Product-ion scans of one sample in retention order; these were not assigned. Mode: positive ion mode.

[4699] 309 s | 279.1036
[57.0710] 13;
[121.0312] 4;
[149.0267] 100;
[158.0709] 3;
[176.8818] 3;
[178.8855] 3;
[201.0490] 19;
[208.1731] 3;
[279.1032] 15

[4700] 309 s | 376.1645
[41.9338] 20;
[43.9710] 20;
[70.0652] 40;
[149.0250] 100;
[176.8799] 100;
[178.8780] 20;
[181.1066] 40;
[212.0845] 20;
[226.0969] 40;
[227.1082] 20;
[279.1032] 20;
[314.1729] 20;
[358.1439] 40;
[360.6509] 20

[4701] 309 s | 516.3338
[86.0972] 4;
[112.0885] 1;
[156.1209] 1;
[176.8818] 1;
[178.8837] 1;
[225.1344] 3;
[243.1409] 2;
[253.1737] 3;
[257.1674] 4;
[370.2554] 1;
[399.2615] 2;
[417.2636] 20;
[498.3265] 2;
[516.3340] 100

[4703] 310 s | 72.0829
[41.9337] 11;
[42.0348] 83;
[45.9907] 11;
[48.9209] 11;
[50.0360] 11;
[51.3649] 11;
[52.5796] 11;
[52.8991] 11;
[53.1344] 11;
[54.0180] 13;
[55.0590] 13;
[56.0531] 53;
[57.0582] 100;
[70.0744] 13

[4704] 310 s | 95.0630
[40.0186] 50;
[41.0412] 50;
[42.0321] 43;
[50.9206] 43;
[51.0250] 43;
[54.0366] 100;
[55.0319] 50;
[56.0383] 43;
[57.0391] 43;
[64.9688] 50;
[67.0192] 50;
[68.0505] 50;
[77.0442] 50;
[95.0652] 100

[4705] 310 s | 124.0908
[42.0348] 100;
[68.0517] 4;
[82.0574] 7;
[83.0585] 4;
[95.0624] 17;
[109.0677] 4

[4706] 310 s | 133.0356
[42.0357] 43;
[42.9389] 43;
[44.0511] 100;
[44.9822] 50;
[53.0402] 50;
[55.0225] 50;
[61.0130] 100;
[70.0744] 50;
[72.0028] 100;
[82.0561] 50;
[83.0585] 50;
[85.0116] 50;
[105.0659] 50;
[111.9990] 50

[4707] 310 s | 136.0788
[65.0413] 8;
[67.0307] 8;
[82.0421] 8;
[91.0565] 26;
[92.0287] 11;
[94.0444] 5;
[107.0502] 5;
[109.0163] 8;
[119.0371] 100

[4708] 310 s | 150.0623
[56.0510] 62;
[58.9947] 4;
[61.0108] 100;
[74.0238] 10;
[84.0451] 5;
[87.0293] 7;
[104.0543] 5;
[119.0401] 4

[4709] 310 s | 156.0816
[56.0499] 21;
[56.9658] 21;
[61.0119] 11;
[68.0517] 11;
[70.0650] 11;
[71.0756] 11;
[81.0472] 16;
[82.0536] 21;
[83.0598] 71;
[85.0777] 21;
[93.0467] 100;
[95.0624] 16;
[96.0612] 16;
[110.0739] 93

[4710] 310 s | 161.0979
[42.0348] 85;
[43.0191] 9;
[56.0510] 79;
[57.0337] 24;
[58.0690] 7;
[70.0686] 7;
[71.0602] 31;
[72.0457] 17;
[74.0613] 100;
[76.0409] 11;
[98.0633] 26;
[99.0581] 12;
[100.0410] 14;
[102.0583] 10

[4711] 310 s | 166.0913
[56.0531] 4;
[74.0613] 6;
[77.0417] 6;
[79.0555] 6;
[84.0026] 6;
[91.0565] 6;
[93.0751] 6;
[94.0662] 8;
[97.0763] 4;
[103.0546] 26;
[104.0500] 4;
[111.0062] 4;
[120.0820] 100;
[121.0944] 13

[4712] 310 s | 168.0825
[68.0517] 19;
[82.0561] 7;
[83.0624] 8;
[95.0624] 100;
[97.0777] 10;
[107.0633] 12;
[109.0662] 15;
[124.0897] 10

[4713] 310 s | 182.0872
[65.0390] 4;
[77.0405] 6;
[91.0552] 100;
[95.0528] 42;
[98.9770] 13;
[99.9848] 5;
[103.0589] 4;
[107.0531] 10;
[109.0721] 3;
[118.0715] 4;
[119.0524] 72;
[123.0461] 51;
[136.0810] 43;
[147.0514] 3

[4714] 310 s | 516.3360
[86.0970] 6;
[91.0552] 1;
[115.0883] 1;
[119.0509] 1;
[136.0810] 1;
[225.1318] 2;
[253.1710] 3;
[257.1670] 4;
[370.2601] 1;
[382.2241] 1;
[399.2579] 2;
[417.2657] 14;
[498.3318] 1;
[516.3362] 100

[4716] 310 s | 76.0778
[58.0668] 100;
[60.0464] 17

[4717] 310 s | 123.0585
[40.0213] 3;
[41.0259] 19;
[42.0339] 100;
[51.0240] 10;
[52.0206] 3;
[53.0423] 10;
[54.0387] 3;
[58.0658] 7;
[77.0429] 3;
[78.0367] 19;
[80.0520] 81;
[82.0561] 7;
[96.0447] 7;
[123.0571] 17

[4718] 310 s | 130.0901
[41.0376] 3;
[70.0674] 100;
[78.0342] 5;
[80.0482] 3

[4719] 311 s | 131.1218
[43.0182] 14;
[55.0590] 4;
[60.0475] 4;
[70.0662] 4;
[71.0709] 6;
[72.0827] 100

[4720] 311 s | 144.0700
[43.0182] 43;
[43.9551] 100;
[45.0388] 43;
[52.9931] 43;
[55.0538] 43;
[56.0499] 43;
[58.9839] 50;
[65.0096] 43;
[68.0540] 50;
[72.0863] 100;
[85.0323] 50;
[97.0652] 50;
[98.0953] 100;
[102.9704] 50

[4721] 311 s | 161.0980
[42.0339] 83;
[43.0173] 10;
[56.0499] 68;
[57.0337] 15;
[58.0658] 7;
[70.0662] 7;
[71.0602] 19;
[72.0445] 7;
[74.0613] 100;
[76.0409] 19;
[84.0464] 7;
[98.0605] 28;
[99.0581] 14;
[100.0382] 10

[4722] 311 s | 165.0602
[56.0499] 4;
[62.9335] 7;
[65.0390] 7;
[74.0625] 7;
[77.0380] 11;
[82.9983] 100;
[91.0565] 9;
[95.0542] 9;
[101.0118] 9;
[111.0077] 40;
[119.0509] 4;
[123.0461] 7;
[147.0548] 4

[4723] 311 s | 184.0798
[45.0350] 8;
[56.0520] 8;
[58.0679] 6;
[60.0845] 6;
[71.0744] 11;
[82.9983] 47;
[86.0970] 100;
[93.0616] 6;
[98.9867] 26;
[101.0118] 8;
[111.0062] 19;
[125.0025] 51;
[166.0673] 11

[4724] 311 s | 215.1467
[56.0510] 6;
[70.0662] 8;
[72.0827] 100;
[83.0035] 6;
[111.0048] 6;
[112.0794] 6;
[125.0528] 6;
[128.0789] 6;
[215.1466] 11

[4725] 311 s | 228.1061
[55.0548] 14;
[72.0815] 58;
[73.0320] 14;
[79.8811] 14;
[83.0624] 43;
[85.0829] 14;
[86.0957] 14;
[92.0651] 14;
[93.0534] 14;
[95.0638] 43;
[98.9756] 14;
[110.0754] 100;
[111.0551] 29;
[156.0855] 29

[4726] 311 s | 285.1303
[60.0453] 14;
[81.9416] 7;
[90.0468] 7;
[94.8981] 7;
[95.0666] 7;
[102.0612] 7;
[110.0739] 100;
[156.0838] 28;
[179.1014] 14;
[205.1101] 7;
[222.8203] 7;
[225.1023] 14;
[253.0681] 14;
[268.0962] 14

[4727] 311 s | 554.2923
[110.0724] 5;
[176.8796] 10;
[178.8833] 10;
[268.2159] 5;
[322.2950] 5;
[337.3061] 5;
[358.8483] 15;
[363.1232] 5;
[395.1853] 10;
[419.1999] 10;
[435.8437] 10;
[437.2149] 31;
[524.2831] 10;
[554.2925] 100

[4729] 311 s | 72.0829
[41.0295] 9;
[42.0348] 100;
[43.0421] 8;
[44.0381] 8;
[49.0133] 8;
[49.9455] 8;
[52.0135] 8;
[55.0569] 18;
[55.2667] 8;
[55.4298] 8;
[56.0510] 45;
[57.0603] 36;
[57.6232] 8;
[72.0803] 18

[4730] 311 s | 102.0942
[41.0394] 14;
[42.0348] 14;
[43.0550] 12;
[44.9813] 6;
[56.0510] 6;
[58.0668] 100;
[59.0768] 9;
[72.0421] 6

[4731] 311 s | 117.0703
[42.0348] 100;
[43.0191] 4;
[70.0662] 14;
[71.0697] 49;
[72.0696] 5

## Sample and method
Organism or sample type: Homo sapiens
MS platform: ABI Sciex 6600 TripleTOF
Strain: MCF-7
Genotype: YEATS8 knockdown
Material: breast cancer cells
This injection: chromatography: Reversed phase; ACQUITY UPLC BEH Amide (100 x 2.1mm,1.7um)
Dataset: Untargeted metabolomic profile in control and YEATS4 knockdown MCF-7 cells
